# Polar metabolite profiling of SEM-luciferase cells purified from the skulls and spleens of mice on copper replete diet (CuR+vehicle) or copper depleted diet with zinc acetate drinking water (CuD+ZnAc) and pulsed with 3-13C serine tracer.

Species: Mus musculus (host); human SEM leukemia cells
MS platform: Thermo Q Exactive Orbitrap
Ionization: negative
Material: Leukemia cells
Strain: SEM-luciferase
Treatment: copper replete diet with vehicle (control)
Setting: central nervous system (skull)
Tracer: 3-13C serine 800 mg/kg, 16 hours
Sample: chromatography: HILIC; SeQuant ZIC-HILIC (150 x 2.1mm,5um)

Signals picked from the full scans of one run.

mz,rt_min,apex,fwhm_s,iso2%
103.004,12.08,5.5e5,99,-
305.053,12.08,5.3e5,10,-
178.993,12.08,3.7e5,19,-
193.008,12.12,4.5e5,23,-
153.020,12.14,3.1e5,12,-
118.999,12.14,2.4e5,88,-
138.990,12.14,2.4e5,15,-
137.036,12.16,3.1e5,5,-
443.022,12.16,2.6e5,12,-
85.030,12.18,2.1e6,41,-
337.043,12.18,8.7e5,14,-
349.043,12.18,6.3e5,14,-
83.014,12.18,6.0e5,24,-
369.001,12.18,4.4e5,14,-
73.030,12.18,4.0e5,12,-
373.024,12.18,3.2e5,12,-
381.050,12.20,1.2e6,14,-
140.036,12.20,3.7e5,24,-
124.008,12.20,2.9e5,22,-
166.052,12.20,2.0e5,20,-
267.073,12.22,5.5e5,14,-
201.987,12.22,1.9e5,6,-
319.032,12.24,8.4e5,16,-
135.971,12.24,2.5e5,9,-
304.080,12.26,2.6e6,12,-
484.050,12.26,6.9e5,12,-
259.047,12.26,6.3e5,37,-
257.031,12.26,3.5e5,19,-
202.073,12.26,3.3e5,6,-
402.047,12.26,2.7e5,7,-
396.973,12.26,2.6e5,9,-
91.717,12.26,2.1e5,14,-
197.914,12.28,6.1e5,6,-
153.947,12.28,3.4e5,8,-
350.977,12.28,2.5e5,44,-
127.004,12.30,2.0e6,7,-
339.058,12.30,1.7e6,14,-
461.059,12.30,6.2e5,16,-
286.069,12.30,5.7e5,9,-
383.049,12.30,4.6e5,30,-
233.031,12.30,2.4e5,16,-
164.072,12.30,2.3e5,8,-
144.997,12.30,2.0e5,41,-
251.042,12.30,1.9e5,17,-
249.063,12.30,1.8e5,13,-
180.060,12.30,1.7e5,28,-
322.046,12.30,1.3e5,15,-
101.025,12.32,3.9e6,13,-
88.988,12.32,2.4e6,7,-
189.041,12.32,3.0e5,33,-
98.956,12.32,2.2e5,34,-
516.967,12.32,2.2e5,15,-
247.047,12.32,1.9e5,16,-
315.037,12.32,1.9e5,16,-
380.987,12.32,1.8e5,70,-
291.037,12.32,1.8e5,38,-
263.042,12.32,1.7e5,16,-
150.002,12.32,1.4e5,13,-
113.036,12.32,1.4e5,6,-
191.029,12.33,4.9e5,14,-
139.023,12.33,1.3e5,86,-
136.054,12.33,1.3e5,37,-
99.020,12.33,1.3e5,27,-
80.965,12.35,2.3e6,26,-
219.052,12.35,2.7e5,19,-
392.049,12.35,2.6e5,22,-
595.977,12.35,1.9e5,16,-
213.002,12.35,1.8e5,12,-
144.976,12.35,1.6e5,23,-
201.077,12.35,1.5e5,14,-
130.040,12.35,1.2e5,13,-
116.960,12.37,1.8e5,19,-
276.988,12.37,1.7e5,16,-
179.036,12.37,1.5e5,105,-
116.007,12.37,1.4e5,19,-
231.052,12.37,1.2e5,12,-
261.062,12.37,1.2e5,58,-
191.028,12.39,3.1e5,10,-
216.910,12.39,1.8e5,17,-
134.048,12.41,3.4e6,12,-
112.988,12.41,8.5e5,24,-
72.993,12.41,4.3e5,77,-
210.541,12.41,3.4e5,6,-
397.966,12.41,3.1e5,97,-
201.041,12.41,2.3e5,21,-
449.059,12.41,2.3e5,14,-
149.046,12.41,1.8e5,43,-
229.036,12.41,1.5e5,53,-
125.900,12.41,1.5e5,9,-
82.961,12.41,1.4e5,51,-
94.030,12.41,1.3e5,38,-
185.083,12.41,1.1e5,19,-
96.970,12.43,4.3e6,19,-
422.089,12.43,1.4e6,13,-
233.156,12.43,1.3e5,48,-
141.020,12.45,3.9e5,45,-
249.026,12.45,1.5e5,56,-
115.999,12.45,1.4e5,26,-
151.041,12.45,1.3e5,6,-
426.939,12.47,6.4e5,43,-
125.900,12.47,2.4e5,22,-
171.030,12.47,1.6e5,142,-
365.996,12.47,1.2e5,10,-
81.046,12.47,1.2e5,7,-
170.119,12.49,1.2e5,23,-
225.041,12.49,1.1e5,30,-
158.010,12.51,1.5e5,62,-
218.020,12.51,1.3e5,21,-
199.008,12.53,6.5e5,111,-
173.029,12.53,1.9e5,20,-
297.084,12.53,1.3e5,8,-
492.934,12.53,1.2e5,9,-
126.028,12.53,1.1e5,23,-
117.987,12.55,9.1e5,20,-
112.988,12.55,8.2e5,7,-
315.996,12.55,5.9e5,14,-
341.074,12.55,3.9e5,16,-
385.064,12.55,2.1e5,20,-
154.051,12.55,2.0e5,41,-
142.028,12.55,1.5e5,31,-
158.994,12.55,1.4e5,16,-
544.955,12.55,1.4e5,8,-
116.987,12.57,1.5e5,15,-
241.218,12.57,1.4e5,49,-
426.059,12.59,3.5e5,15,-
512.957,12.59,3.0e5,16,-
641.941,12.59,1.7e5,15,-
410.928,12.59,1.3e5,26,-
388.946,12.61,1.5e6,25,-
293.016,12.61,3.6e5,22,-
271.474,12.61,3.3e5,14,-
220.506,12.61,2.1e5,19,-
168.031,12.61,1.6e5,77,-
268.047,12.61,1.3e5,30,-
101.025,12.63,3.9e6,16,-
96.970,12.63,3.9e6,13,-
312.037,12.63,3.4e6,21,3
172.026,12.63,2.2e6,29,-
125.025,12.63,1.6e6,33,-
543.969,12.63,1.2e6,16,-
169.015,12.63,5.3e5,28,-
261.026,12.63,4.4e5,20,-
158.926,12.63,1.3e5,15,-
182.029,12.63,1.2e5,39,-
291.000,12.63,1.1e5,6,-
266.090,12.63,1.1e5,25,-
442.019,12.65,3.6e6,15,6
88.988,12.65,2.1e6,46,-
427.055,12.65,1.4e6,14,-
362.053,12.65,1.0e6,14,-
112.988,12.65,8.1e5,12,-
131.083,12.65,4.8e5,21,-
254.992,12.65,4.7e5,14,-
189.125,12.65,3.4e5,20,-
451.075,12.65,3.2e5,41,-
356.027,12.65,2.0e5,21,-
229.013,12.65,1.8e5,33,-
565.950,12.65,1.6e5,14,-
126.056,12.65,1.3e5,49,-
170.046,12.65,1.2e5,151,-
386.035,12.66,3.6e5,15,-
321.048,12.66,3.6e5,22,-
323.063,12.66,3.3e5,15,-
118.987,12.66,2.9e5,19,-
154.004,12.66,2.3e5,22,-
176.936,12.66,1.8e5,34,-
134.994,12.66,1.7e5,22,-
235.047,12.66,1.5e5,46,-
232.925,12.66,1.4e5,19,-
230.963,12.68,3.3e5,25,-
337.043,12.70,2.8e6,14,-
231.955,12.70,3.6e5,23,-
515.091,12.70,2.9e5,12,-
353.038,12.70,1.7e5,13,-
381.033,12.70,1.6e5,12,-
276.988,12.70,1.6e5,67,-
298.158,12.70,1.3e5,64,-
157.088,12.72,1.6e5,51,-
185.969,12.74,5.6e5,29,-
490.876,12.74,1.8e5,22,-
318.893,12.74,1.7e5,21,-
130.088,12.74,1.4e5,74,-
427.942,12.74,1.3e5,13,-
327.859,12.74,1.2e5,21,-
81.046,12.74,1.2e5,40,-
361.043,12.76,3.6e5,18,-
579.030,12.78,2.0e6,14,6
428.935,12.78,1.6e5,14,-
329.856,12.78,1.1e5,18,-
229.959,12.80,4.1e6,26,-
96.970,12.80,3.6e6,46,-
80.965,12.80,1.8e6,14,-
138.969,12.80,4.4e5,18,-
191.013,12.80,1.9e5,16,-
387.059,12.80,1.6e5,16,-
170.995,12.80,1.5e5,42,-
289.011,12.80,1.2e5,7,-
601.011,12.80,1.2e5,13,-
271.229,12.80,1.2e5,12,-
248.024,12.82,3.1e5,14,-
